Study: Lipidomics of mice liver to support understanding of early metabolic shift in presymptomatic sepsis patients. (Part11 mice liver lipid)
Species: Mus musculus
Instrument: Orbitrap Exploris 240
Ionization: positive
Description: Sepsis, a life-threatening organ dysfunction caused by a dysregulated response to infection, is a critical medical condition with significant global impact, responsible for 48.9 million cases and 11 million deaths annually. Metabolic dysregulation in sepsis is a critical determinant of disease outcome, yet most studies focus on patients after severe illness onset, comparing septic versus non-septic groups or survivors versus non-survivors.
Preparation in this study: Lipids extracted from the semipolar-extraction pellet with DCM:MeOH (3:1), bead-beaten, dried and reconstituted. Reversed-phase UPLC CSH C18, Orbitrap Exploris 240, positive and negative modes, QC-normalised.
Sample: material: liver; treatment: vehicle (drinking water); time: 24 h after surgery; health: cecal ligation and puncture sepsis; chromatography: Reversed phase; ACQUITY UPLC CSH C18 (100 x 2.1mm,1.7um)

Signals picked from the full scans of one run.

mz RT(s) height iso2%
379.282 129 3.6e5 -
815.477 129 2.8e5 -
714.473 129 2.8e5 27
875.472 129 2.7e5 -
437.219 129 2.6e5 -
473.195 129 2.6e5 43
307.227 129 2.3e5 16
729.486 129 2.1e5 -
528.408 129 2.0e5 -
669.549 129 2.0e5 -
651.537 129 1.9e5 -
331.248 129 1.8e5 -
690.533 130 2.2e6 -
685.520 130 1.1e6 -
733.519 130 8.3e5 14
716.549 130 7.7e5 -
797.476 130 7.0e5 18
771.529 130 6.7e5 -
711.593 130 5.9e5 -
706.507 130 4.8e5 -
729.536 130 3.8e5 29
762.505 130 3.8e5 -
791.453 130 3.0e5 28
441.253 130 2.9e5 -
819.458 130 2.8e5 -
447.100 130 2.2e5 -
496.340 130 1.9e5 -
545.195 130 1.8e5 -
711.536 130 1.6e5 -
690.473 131 4.7e5 -
401.247 131 4.4e5 -
538.387 131 2.5e5 -
743.561 131 2.3e5 -
728.622 131 4.3e5 -
740.621 132 4.2e5 -
768.653 132 2.5e5 -
467.199 132 1.8e5 -
408.309 133 2.4e5 -
614.143 133 2.0e5 -
355.070 133 1.0e6 21
